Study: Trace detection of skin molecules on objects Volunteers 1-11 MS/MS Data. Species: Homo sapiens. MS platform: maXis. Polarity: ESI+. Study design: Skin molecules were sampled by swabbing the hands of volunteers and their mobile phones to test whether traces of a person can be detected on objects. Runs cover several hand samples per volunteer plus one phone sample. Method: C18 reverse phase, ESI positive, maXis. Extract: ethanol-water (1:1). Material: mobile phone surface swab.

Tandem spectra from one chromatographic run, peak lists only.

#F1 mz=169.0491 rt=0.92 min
84.959 / 23, 98.953 / 27, 130.010 / 24, 141.024 / 18, 145.039 / 23, 147.997 / 23, 148.041 / 28, 150.061 / 23, 152.955 / 27, 154.037 / 11, 157.033 / 28, 157.073 / 30, 164.010 / 31, 169.048 / 100

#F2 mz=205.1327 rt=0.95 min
97.994 / 20, 103.131 / 15, 116.152 / 28, 118.070 / 21, 130.060 / 20, 144.077 / 20, 147.060 / 20, 165.005 / 27, 178.127 / 17, 188.069 / 48, 189.069 / 16, 190.025 / 14, 205.131 / 100

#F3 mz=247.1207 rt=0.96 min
83.083 / 23, 109.959 / 19, 131.983 / 19, 135.053 / 100, 135.084 / 5, 136.059 / 28, 144.991 / 28, 163.150 / 22, 182.045 / 34, 211.936 / 21, 215.028 / 29, 228.100 / 26

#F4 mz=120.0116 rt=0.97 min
78.985 / 21, 96.994 / 20, 101.949 / 9, 102.968 / 11, 108.038 / 19, 117.009 / 25, 120.009 / 100

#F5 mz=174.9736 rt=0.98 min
96.996 / 37, 115.061 / 6, 125.004 / 36, 134.989 / 39, 140.958 / 33, 151.013 / 55, 156.955 / 37, 158.005 / 36, 158.965 / 46, 174.973 / 100

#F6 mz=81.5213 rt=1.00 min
79.017 / 100, 79.795 / 33, 80.019 / 78

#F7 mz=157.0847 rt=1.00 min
97.065 / 24, 99.935 / 21, 106.990 / 22, 110.077 / 24, 110.974 / 17, 111.854 / 24, 120.023 / 14, 125.004 / 25, 131.890 / 12, 133.981 / 50, 139.076 / 17, 142.987 / 27, 147.038 / 33, 157.083 / 100

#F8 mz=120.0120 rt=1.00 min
118.061 / 11, 120.014 / 100

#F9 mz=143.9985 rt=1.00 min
84.956 / 39, 120.060 / 39, 125.983 / 100, 126.966 / 33, 132.034 / 42, 133.981 / 41, 142.020 / 53

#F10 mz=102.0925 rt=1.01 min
76.922 / 3, 79.018 / 26, 88.022 / 100, 97.029 / 75, 102.090 / 45

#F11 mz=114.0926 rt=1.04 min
84.959 / 5, 86.059 / 18, 87.060 / 5, 96.993 / 5, 104.046 / 3, 104.980 / 4, 108.019 / 6, 114.093 / 100

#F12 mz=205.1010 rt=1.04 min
107.089 / 24, 135.146 / 11, 135.947 / 17, 146.063 / 18, 152.019 / 27, 169.081 / 29, 170.073 / 21, 178.124 / 16, 181.851 / 18, 182.039 / 27, 183.163 / 4, 185.935 / 14, 186.961 / 20, 188.071 / 100

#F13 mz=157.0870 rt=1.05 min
97.992 / 49, 107.002 / 61, 116.983 / 81, 125.989 / 80, 133.981 / 100, 134.973 / 77, 142.977 / 52

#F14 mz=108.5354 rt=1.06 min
88.035 / 19, 98.016 / 36, 98.511 / 100, 98.540 / 6, 106.497 / 29

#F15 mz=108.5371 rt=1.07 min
87.002 / 76, 97.030 / 100, 97.996 / 15, 98.014 / 75

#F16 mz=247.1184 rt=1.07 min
114.103 / 36, 132.098 / 31, 135.057 / 64, 136.073 / 100, 137.073 / 31, 154.080 / 50, 161.005 / 7, 188.941 / 34, 205.127 / 40, 207.005 / 31, 219.080 / 31, 229.137 / 43

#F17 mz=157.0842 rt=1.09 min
97.065 / 38, 111.041 / 11, 111.079 / 50, 117.933 / 34, 122.066 / 31, 124.975 / 30, 128.964 / 43, 133.977 / 74, 139.845 / 5, 142.981 / 48, 143.984 / 57, 157.084 / 100

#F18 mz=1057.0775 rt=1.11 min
114.116 / 16, 127.889 / 17, 135.051 / 24, 136.074 / 26, 350.324 / 17, 398.937 / 15, 674.892 / 26, 856.201 / 17, 871.206 / 23, 917.434 / 24, 943.263 / 19, 943.985 / 100, 944.992 / 26, 949.621 / 17

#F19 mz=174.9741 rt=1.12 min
101.867 / 46, 133.928 / 31, 138.955 / 9, 142.013 / 42, 147.000 / 50, 149.010 / 42, 150.898 / 12, 156.969 / 39, 158.003 / 100, 159.111 / 54, 168.067 / 45, 168.965 / 55, 174.974 / 64

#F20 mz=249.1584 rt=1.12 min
124.156 / 31, 135.053 / 45, 135.940 / 28, 136.072 / 100, 137.093 / 28, 192.026 / 34, 203.024 / 31, 216.138 / 37, 222.948 / 40, 228.936 / 26, 232.073 / 35, 234.110 / 30, 249.157 / 98

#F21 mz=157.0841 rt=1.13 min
97.069 / 32, 106.990 / 39, 107.052 / 37, 111.940 / 46, 116.107 / 43, 116.977 / 40, 125.007 / 41, 133.977 / 37, 138.024 / 50, 139.091 / 38, 142.981 / 45, 145.986 / 40, 148.128 / 49, 157.082 / 100

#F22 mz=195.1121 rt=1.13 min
96.871 / 35, 119.044 / 23, 126.942 / 14, 128.020 / 15, 135.053 / 48, 136.075 / 100, 137.077 / 28, 152.965 / 24, 153.063 / 25, 154.076 / 25, 154.966 / 31, 176.976 / 30, 179.073 / 25, 193.042 / 23

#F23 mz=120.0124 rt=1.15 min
96.997 / 37, 120.012 / 100

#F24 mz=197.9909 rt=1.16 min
85.966 / 33, 128.948 / 38, 139.056 / 30, 141.012 / 29, 156.966 / 36, 156.990 / 29, 158.962 / 32, 174.972 / 100, 176.015 / 28, 176.973 / 35, 179.102 / 31, 184.957 / 39, 192.981 / 53, 195.045 / 44

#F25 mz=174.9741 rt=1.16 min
106.993 / 39, 110.007 / 28, 110.958 / 23, 116.925 / 28, 116.981 / 39, 125.000 / 24, 125.969 / 32, 131.130 / 38, 136.075 / 39, 151.023 / 34, 156.960 / 20, 157.966 / 26, 158.002 / 31, 174.973 / 100

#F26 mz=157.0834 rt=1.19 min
106.990 / 60, 110.111 / 61, 125.029 / 77, 127.016 / 73, 133.981 / 71, 134.981 / 93, 137.170 / 47, 139.075 / 64, 142.991 / 87, 147.065 / 68, 157.083 / 100

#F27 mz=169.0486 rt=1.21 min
120.988 / 37, 133.018 / 31, 137.040 / 44, 152.102 / 27, 169.048 / 100

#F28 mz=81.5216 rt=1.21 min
79.017 / 100, 79.192 / 10, 79.296 / 23

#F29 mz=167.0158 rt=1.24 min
84.958 / 70, 114.154 / 5, 125.987 / 100, 136.008 / 48, 139.002 / 29, 139.044 / 30, 143.995 / 55

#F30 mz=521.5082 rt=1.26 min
336.135 / 22, 385.803 / 19, 393.363 / 36, 406.825 / 29, 440.815 / 32, 442.499 / 39, 482.171 / 23, 490.690 / 26, 498.486 / 100, 498.994 / 43, 499.505 / 39, 505.130 / 12, 507.991 / 24, 519.141 / 25
